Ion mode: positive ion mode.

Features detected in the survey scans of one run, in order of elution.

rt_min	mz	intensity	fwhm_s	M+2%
11.65	504.283	8.1e0	4	-
11.65	102.093	8.1e0	5	-
11.66	128.955	2.3e1	4	-
11.66	111.990	1.1e1	5	-
11.67	287.634	2.1e1	5	-
11.69	253.053	1.7e1	3	-
11.69	130.968	1.3e1	8	-
11.70	113.967	3.1e1	4	-
11.70	487.259	1.7e1	3	-
11.70	547.375	1.1e1	4	-
11.71	354.273	3.9e1	5	-
11.72	261.224	4.7e1	5	-
11.72	143.963	2.7e1	8	-
11.73	184.990	2.2e1	5	-
11.73	102.093	1.5e1	3	-
11.75	497.337	2.9e1	3	-
11.75	143.968	2.5e1	5	-
11.75	113.018	1.7e1	10	-
11.76	336.274	3.2e1	5	-
11.76	156.995	1.0e1	8	-
11.76	524.288	1.0e1	5	-
11.77	338.281	1.6e1	8	-
11.77	165.988	1.0e1	7	-
11.78	415.236	2.9e1	7	-
11.79	241.889	1.2e1	3	-
11.80	529.253	1.4e1	4	-
11.81	366.376	1.3e1	3	-
11.82	139.990	4.3e1	6	-
11.82	465.282	1.3e1	5	-
11.83	336.269	4.5e1	7	-
11.83	145.964	1.3e1	2	-
11.84	101.074	1.0e1	6	-
11.85	143.964	3.1e1	4	-
11.86	616.467	1.7e1	5	-
11.86	130.966	1.4e1	6	-
11.86	349.308	1.2e1	4	-
11.86	617.463	1.1e1	3	-
11.86	112.523	1.7e1	7	-
11.87	459.322	1.8e1	5	-
11.87	660.484	1.1e1	5	-
11.88	572.437	4.0e1	7	-
11.88	182.982	2.7e1	5	-
11.88	455.227	1.8e1	6	-
11.88	100.017	1.1e1	11	-
11.88	555.422	9.3e0	4	-
11.89	110.022	3.2e1	32	-
11.89	100.011	1.4e1	5	-
11.90	158.967	3.8e1	20	-
11.90	144.994	8.1e0	4	-
11.91	113.969	3.3e1	13	-
11.91	447.244	9.1e0	4	-
11.91	504.283	8.1e0	6	-
11.92	511.382	2.5e1	4	-
11.92	441.369	4.1e1	5	-
11.92	572.443	3.9e1	4	-
11.92	144.994	8.1e0	4	-
11.93	186.969	2.6e1	5	-
11.93	112.518	1.9e1	7	-
11.93	314.247	1.4e1	3	-
11.93	247.222	8.1e0	6	-
11.94	291.258	5.5e1	12	-
11.94	111.521	2.8e1	5	-
11.94	397.343	2.5e1	9	-
11.94	513.427	9.1e0	5	-
11.95	141.963	5.8e1	13	-
11.95	402.298	5.5e1	9	-
11.95	468.391	5.4e1	4	-
11.95	467.359	4.2e1	6	-
11.96	498.400	5.1e1	9	-
11.96	128.956	2.3e1	12	-
11.96	465.268	9.1e0	7	-
11.97	498.408	5.6e1	5	-
11.97	485.397	4.1e1	3	-
11.97	352.311	3.3e1	8	-
11.97	415.220	2.3e1	5	-
11.97	489.348	5.3e1	6	-
11.97	139.997	3.4e1	5	-
11.97	471.249	2.0e1	9	-
11.97	113.021	1.6e1	8	-
11.97	130.969	1.1e1	6	-
11.98	597.318	2.8e1	5	-
11.98	140.996	2.0e1	6	-
12.00	459.339	2.8e1	4	-
12.00	261.228	2.5e1	6	-
12.00	165.996	1.5e1	6	-
12.01	158.968	3.6e1	18	-
12.01	115.969	2.7e1	23	-
12.01	112.524	1.7e1	6	-
12.02	100.011	9.1e0	6	-
12.03	485.399	3.0e1	4	-
12.03	416.306	1.8e1	7	-
12.03	381.341	3.2e1	6	-
12.03	145.960	1.0e1	12	-
12.04	113.017	1.8e1	7	-
12.05	455.294	4.9e1	4	-
12.05	529.420	1.9e1	9	-
12.05	305.272	1.6e1	10	-
12.06	459.332	2.7e1	11	-
12.06	352.304	2.3e1	4	-
12.06	438.385	2.3e1	7	-
12.06	155.000	2.1e1	7	-
12.07	371.281	4.4e1	7	-
12.08	402.303	3.0e1	6	-
12.08	411.352	2.4e1	5	-
12.08	158.000	9.1e0	3	-
12.08	113.968	4.1e1	16	-
12.09	415.229	3.7e1	8	-
12.09	425.363	2.3e1	5	-
12.09	533.382	2.1e1	6	-
12.10	322.300	2.0e1	4	-
12.10	241.895	1.9e1	6	-
12.11	297.151	1.8e1	4	-
12.13	433.238	4.3e1	4	-
12.13	291.256	3.8e1	2	-
12.13	393.323	3.5e1	12	-
12.13	113.019	2.0e1	8	-
12.14	371.284	5.4e1	6	-
12.14	100.512	4.1e1	30	-
12.14	480.319	1.9e1	3	-
12.14	154.972	1.6e1	7	-
12.14	579.298	5.4e1	9	-
12.14	358.274	2.2e1	8	-
12.14	518.314	1.1e1	3	-
12.14	153.962	9.1e0	5	-
12.15	291.262	4.2e1	4	-
12.15	468.401	3.9e1	4	-
12.15	110.020	3.3e1	15	-
12.15	415.223	2.8e1	11	-
12.15	441.370	2.1e1	4	-
12.15	112.519	1.9e1	5	-
12.15	489.162	1.2e1	6	-
12.15	201.012	1.2e1	6	-
12.15	112.965	1.0e1	4	-
12.15	460.329	8.2e0	8	-
12.16	184.993	3.2e1	5	-
12.16	352.312	2.1e1	4	-
12.17	446.316	2.1e1	4	-
12.17	352.318	1.6e1	5	-
12.17	516.370	1.1e1	5	-
12.18	349.303	4.4e1	18	-
12.18	223.989	9.8e0	5	-
12.19	394.352	2.3e1	6	-
12.20	597.310	2.3e1	6	-
12.21	141.002	1.8e1	6	-
12.21	100.015	1.4e1	24	-
12.22	424.375	3.5e1	3	-
12.23	102.091	1.2e1	9	-
12.23	296.144	8.1e0	4	-
12.23	144.985	8.1e0	3	-
12.23	513.312	8.1e0	5	-
12.24	139.992	5.3e1	21	-
12.24	137.972	1.2e1	7	-
12.24	201.019	9.1e0	4	-
12.25	223.997	1.1e1	4	-
12.25	414.328	1.0e1	7	-
12.25	297.149	1.0e1	4	-
12.25	154.996	1.7e1	6	-
12.27	145.963	2.0e1	4	-
12.27	128.957	1.7e1	8	-
12.27	153.961	9.1e0	6	-
12.28	371.291	3.2e1	5	-
12.28	433.234	2.7e1	5	-
12.30	112.522	2.2e1	10	-
12.30	600.471	1.2e1	6	-
12.30	240.113	8.1e0	4	-
12.31	101.074	1.2e1	3	-
12.32	115.965	2.3e1	5	-
12.34	141.000	2.7e1	9	-
12.36	182.974	3.6e1	7	-
12.36	114.019	1.1e1	5	-
12.37	433.244	3.0e1	9	-
12.37	101.509	8.1e0	4	-
12.38	113.970	3.2e1	8	-
12.38	110.019	2.2e1	4	-
12.39	415.219	2.0e1	3	-
12.39	223.994	1.5e1	3	-
12.39	137.962	1.2e1	4	-
12.41	480.317	4.6e1	6	-
12.41	139.993	5.4e1	14	-
12.41	143.964	4.1e1	15	-
12.41	142.989	1.2e1	4	-
12.42	335.271	3.8e1	4	-
12.42	156.991	1.3e1	4	-
12.43	113.967	3.0e1	5	-
12.46	243.891	1.5e1	10	-
12.46	130.970	1.4e1	8	-
12.46	178.994	9.1e0	4	-
12.47	115.969	2.7e1	26	-
12.47	337.285	1.1e1	5	-
12.49	335.270	3.2e1	6	-
12.49	165.996	1.5e1	4	-
12.49	561.398	1.4e1	6	-
12.49	101.011	9.1e0	3	-
12.50	114.020	1.2e1	4	-
12.52	512.414	4.2e1	4	-
12.52	556.449	2.9e1	11	-
12.52	429.321	1.8e1	6	-
12.52	125.979	1.2e1	7	-
12.52	223.998	1.2e1	2	-
12.52	481.317	1.1e1	4	-
12.52	279.160	9.2e0	3	-
12.53	517.370	2.7e1	4	-
12.54	142.996	1.6e1	6	-
12.55	201.011	1.3e1	3	-
12.56	113.019	2.6e1	23	-
12.56	407.339	1.2e1	4	-
12.57	512.420	4.7e1	13	-
12.57	145.962	1.7e1	3	-
12.57	149.026	2.6e1	13	-
12.57	128.958	1.4e1	3	-
12.57	101.078	1.2e1	6	-
12.58	149.030	3.0e1	7	-
12.58	495.393	1.6e1	8	-
12.58	142.988	8.1e0	6	-
12.59	112.522	1.8e1	6	-
12.59	101.509	9.1e0	11	-
12.60	468.396	4.8e1	7	-
12.60	451.376	2.6e1	5	-
12.60	469.406	1.6e1	4	-
12.61	110.022	2.9e1	27	-
12.61	158.965	2.6e1	13	-
12.61	482.397	1.4e1	3	-
12.62	111.523	4.1e1	57	-
12.62	557.435	9.1e0	5	-
12.63	335.267	2.6e1	10	-
12.63	261.230	1.4e1	3	-
12.63	184.989	3.6e1	12	-
12.63	471.256	1.4e1	3	-
12.64	523.357	5.0e1	4	-
12.65	473.348	4.6e1	8	-
12.65	513.417	1.9e1	4	-
12.65	557.456	1.2e1	6	-
12.66	112.519	2.2e1	17	-
12.66	385.294	1.4e1	3	-
12.67	141.965	5.7e1	6	-
12.67	143.966	3.7e1	7	-
12.67	588.372	1.2e1	8	-
12.68	468.401	4.9e1	5	-
12.68	563.204	2.2e1	5	-
12.68	491.274	2.7e1	3	-
12.68	556.444	2.6e1	10	-
12.68	128.958	2.4e1	3	-
12.68	438.388	2.0e1	8	-
12.69	112.517	2.1e1	4	-
12.69	430.327	2.1e1	5	-
12.69	496.419	1.8e1	6	-
12.70	113.968	3.6e1	32	-
12.70	510.282	2.5e1	4	-
12.71	565.216	2.2e1	10	-
12.71	144.976	8.3e0	5	-
12.72	141.961	4.6e1	5	-
12.72	154.970	1.8e1	4	-
12.72	140.962	1.1e1	4	-
12.73	158.962	1.7e1	7	-
12.73	510.302	1.4e1	5	-
12.74	113.972	2.8e1	7	-
12.74	186.983	2.1e1	4	-
12.74	492.289	1.5e1	3	-
12.74	338.281	4.5e1	7	-
12.75	509.290	5.7e1	10	-
12.75	138.982	9.1e0	5	-
12.76	385.294	2.7e1	5	-
12.76	531.279	2.6e1	5	-
12.76	335.264	2.2e1	7	-
12.76	489.262	2.0e1	5	-
12.76	117.962	1.2e1	10	-
12.77	424.369	3.2e1	12	-
12.79	451.366	2.7e1	5	-
12.79	184.992	4.3e1	9	-
12.79	363.317	3.4e1	7	-
12.79	137.964	1.2e1	4	-
12.79	284.921	1.0e1	5	-
12.80	263.240	9.1e0	4	-
12.81	394.359	2.0e1	7	-
12.81	339.170	9.1e0	8	-
12.83	143.965	4.4e1	10	-
12.83	149.025	1.7e1	2	-
12.84	385.296	4.7e1	6	-
12.84	473.347	4.4e1	6	-
12.85	424.364	3.1e1	3	-
12.85	140.999	2.9e1	2	-
12.85	112.521	2.8e1	18	-
12.85	144.988	1.3e1	7	-
12.85	340.361	3.6e1	11	-
12.86	145.959	1.6e1	3	-
12.87	102.093	8.8e0	6	-
12.89	158.960	1.5e1	4	-
12.90	141.003	2.6e1	3	-
12.90	178.995	1.0e1	3	-
12.90	340.366	4.1e1	10	-
12.90	100.016	1.7e1	14	-
12.90	319.291	1.0e1	5	-
12.91	424.373	2.6e1	7	-
12.91	452.401	2.0e1	5	-
12.91	145.956	1.8e1	5	-
12.91	350.338	1.0e1	3	-
12.92	363.314	3.8e1	3	-
12.92	531.278	2.2e1	4	-
12.92	101.075	1.5e1	15	-
12.93	101.012	1.4e1	13	-
12.94	468.395	1.9e1	5	-
12.94	335.263	1.7e1	5	-
12.95	509.297	4.1e1	11	-
12.96	364.343	2.1e1	3	-
12.96	678.485	1.0e1	5	-
12.96	138.975	9.9e0	5	-
12.97	102.090	1.0e1	8	-
12.98	154.974	1.8e1	9	-
12.98	117.962	1.3e1	8	-
12.98	245.882	1.1e1	6	-
12.98	185.994	1.1e1	4	-
12.99	115.970	2.5e1	8	-
12.99	125.968	9.1e0	6	-
13.00	417.244	4.9e1	3	-
13.00	101.511	1.4e1	3	-
13.01	385.297	3.2e1	6	-
13.01	591.097	9.1e0	5	-
13.02	115.966	2.5e1	4	-
13.03	509.289	4.2e1	9	-
13.03	102.128	8.1e0	9	-
13.04	493.175	2.0e1	4	-
13.04	335.274	1.9e1	4	-
13.04	182.996	1.5e1	4	-
13.05	141.973	5.4e1	5	-
13.05	458.257	1.0e1	4	-
13.06	139.992	6.0e1	23	-
13.06	243.894	2.7e1	3	-
13.06	137.972	1.2e1	3	-
13.07	165.988	1.5e1	7	-
13.07	102.095	1.3e1	5	-
13.07	394.355	1.0e1	4	-
13.07	489.173	1.9e1	3	-
13.08	418.252	2.2e1	3	-
13.08	570.463	2.2e1	11	-
13.09	491.174	4.0e1	6	-
13.09	145.965	2.1e1	7	-
13.10	491.179	3.5e1	5	-
13.10	113.969	2.3e1	19	-
13.10	101.074	1.4e1	4	-
13.10	678.478	1.0e1	4	-
13.11	385.305	1.9e1	5	-
13.12	457.245	2.7e1	7	-
13.12	241.895	2.0e1	5	-
13.12	435.257	5.9e1	17	-
13.13	184.989	5.7e1	14	-
13.13	112.521	2.9e1	3	-
13.13	110.019	2.4e1	4	-
13.14	111.523	5.2e1	12	-
13.14	263.244	3.7e1	6	-
13.14	182.971	3.3e1	5	-
13.14	319.280	1.1e1	5	-
13.15	436.262	1.9e1	8	-
13.15	128.958	1.0e1	7	-
13.16	140.999	2.8e1	12	-
13.16	158.965	1.8e1	10	-
13.16	245.233	1.6e1	6	-
13.16	269.185	9.8e0	3	-
13.16	101.512	9.3e0	16	-
13.17	144.984	1.0e1	5	-
13.18	115.969	3.0e1	11	-
13.18	100.015	1.5e1	10	-
13.18	335.270	1.2e1	4	-
13.18	113.967	2.6e1	6	-
13.19	110.022	2.5e1	20	-
13.20	570.457	1.7e1	5	-
13.21	182.966	3.1e1	3	-
13.21	300.991	1.1e1	3	-
13.21	102.091	1.0e1	6	-
13.22	271.103	1.8e1	4	-
13.23	506.254	2.2e1	5	-
13.23	340.364	1.2e1	6	-
13.23	128.950	1.0e1	8	-
13.23	263.240	2.6e1	6	-
13.23	531.390	2.3e1	5	-
13.23	291.611	2.0e1	6	-
13.23	536.201	2.0e1	3	-
13.23	110.024	1.9e1	5	-
13.24	491.174	2.5e1	8	-
13.25	139.991	5.9e1	8	-
13.26	965.553	4.8e1	4	-
13.26	917.516	4.6e1	11	-
13.27	537.193	4.4e1	14	-
13.27	509.289	3.5e1	9	-
13.28	541.195	4.6e1	6	-
13.28	143.962	3.7e1	7	-
13.28	182.971	3.5e1	4	-
13.28	918.533	3.5e1	5	-
13.28	115.972	2.2e1	5	-
13.29	491.276	4.5e1	8	-
13.29	484.279	4.1e1	5	-
13.29	114.024	8.7e0	3	-
13.29	580.218	1.8e1	8	-
13.29	101.072	1.7e1	5	-
13.29	436.270	1.3e1	5	-
13.29	1023.466	1.3e1	6	-
13.29	111.121	1.0e1	7	-
13.29	516.189	8.1e0	5	-
13.30	304.977	3.0e1	8	-
13.30	186.981	2.6e1	5	-
13.30	487.356	2.5e1	5	-
